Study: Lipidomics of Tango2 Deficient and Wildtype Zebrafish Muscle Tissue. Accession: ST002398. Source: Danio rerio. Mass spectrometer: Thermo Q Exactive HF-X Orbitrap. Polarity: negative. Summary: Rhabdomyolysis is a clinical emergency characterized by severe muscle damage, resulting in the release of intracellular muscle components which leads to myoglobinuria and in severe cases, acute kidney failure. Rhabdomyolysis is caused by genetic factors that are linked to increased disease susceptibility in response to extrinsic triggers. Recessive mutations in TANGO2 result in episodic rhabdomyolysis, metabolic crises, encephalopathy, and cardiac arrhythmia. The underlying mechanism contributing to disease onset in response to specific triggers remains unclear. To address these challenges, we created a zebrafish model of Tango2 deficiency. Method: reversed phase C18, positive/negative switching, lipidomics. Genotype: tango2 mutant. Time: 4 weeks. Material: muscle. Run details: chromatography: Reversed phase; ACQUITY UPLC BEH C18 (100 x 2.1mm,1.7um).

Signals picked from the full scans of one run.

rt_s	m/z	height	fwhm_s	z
879	204.9891	2.6e5	15	-
879	432.1236	2.5e5	38	-
879	375.0063	2.0e5	18	-
880	703.7346	5.6e5	9	1
880	440.9967	3.0e5	22	-
880	1056.0352	2.1e5	7	-
880	715.6136	1.6e5	18	-
882	1265.9871	1.9e5	12	-
882	379.0005	1.9e5	24	-
882	554.8413	1.7e5	38	-
882	346.9934	1.6e5	18	-
882	401.0038	1.4e5	15	-
883	719.5893	2.7e5	82	-
883	701.5141	2.6e5	18	-
883	246.9996	2.3e5	20	-
883	396.8786	1.9e5	9	-
883	343.0186	1.5e5	9	-
883	290.9867	1.4e5	12	-
884	301.6747	3.6e5	26	-
884	232.9842	1.9e5	9	-
884	263.7721	1.9e5	9	-
884	303.0065	1.4e5	12	-
884	439.0012	1.3e5	8	-
886	717.7515	6.1e5	7	1
886	218.8951	5.6e5	34	-
886	861.0553	3.3e5	16	-
886	1425.9826	2.5e5	11	-
886	1027.0260	2.4e5	9	-
886	609.5590	2.2e5	11	-
886	389.0041	1.7e5	9	-
887	1028.0409	4.5e5	12	1
887	689.7189	2.2e5	23	-
887	1865.9490	2.0e5	8	-
887	242.9869	1.9e5	17	-
888	941.9671	6.8e5	7	1
888	1478.0116	4.8e5	65	1
888	736.5878	2.0e5	8	-
890	1044.0351	4.9e5	9	-
890	248.9734	2.1e5	12	-
890	374.2449	1.3e5	12	-
891	1026.0260	3.2e5	15	-
891	332.1130	1.7e5	23	-
892	1502.0088	3.9e5	44	-
892	813.0727	3.4e5	52	-
892	315.0065	1.9e5	20	-
892	501.0361	1.7e5	9	-
892	305.0025	1.6e5	30	-
892	345.0152	1.6e5	9	-
894	385.0097	2.2e5	12	-
894	381.0156	1.8e5	24	-
894	380.9972	1.6e5	8	-
895	1040.0429	4.7e5	5	1
895	863.6068	4.1e5	11	-
895	861.6072	2.2e5	23	-
895	356.9973	2.2e5	15	-
896	863.5074	6.9e5	8	-
896	415.0176	2.4e5	38	-
896	204.9891	2.1e5	48	-
896	291.0069	1.7e5	9	-
896	551.8459	1.7e5	9	-
898	1480.0239	3.3e5	84	-
898	420.9907	2.6e5	58	-
898	344.9969	2.1e5	5	-
898	363.0064	1.6e5	13	-
899	1472.9692	2.7e5	20	-
899	1666.9605	2.6e5	38	-
899	263.7723	2.4e5	11	-
899	214.9935	1.3e5	19	-
900	323.0125	1.9e5	18	-
902	1454.0096	6.0e5	57	-
902	1427.9966	2.8e5	41	-
902	226.9711	2.0e5	46	-
902	461.7929	1.7e5	20	-
902	314.9876	1.6e5	30	-
903	540.7894	2.3e5	58	-
903	303.0062	1.9e5	14	-
904	745.7829	6.0e5	12	-
904	746.7873	4.9e5	10	-
904	297.1528	2.3e5	8	-
904	321.2106	2.0e5	48	-
904	433.0102	1.5e5	11	-
906	218.9034	4.3e5	28	-
906	1070.0850	4.0e5	11	-
906	1015.0317	3.4e5	5	-
906	1455.0151	3.1e5	63	-
906	861.0556	2.4e5	8	-
906	1017.8422	2.3e5	8	-
906	283.0004	2.2e5	32	-
906	245.0795	2.2e5	20	-
906	304.9838	1.4e5	13	-
906	221.8887	1.4e5	11	-
906	284.9965	1.3e5	14	-
907	862.6338	6.8e5	12	-
907	339.1999	4.8e5	96	-
907	460.1553	3.4e5	330	-
907	353.2004	3.4e5	73	-
907	862.5251	2.5e5	22	-
907	264.9905	2.4e5	48	-
907	669.0527	2.1e5	63	-
907	1429.0054	2.1e5	10	-
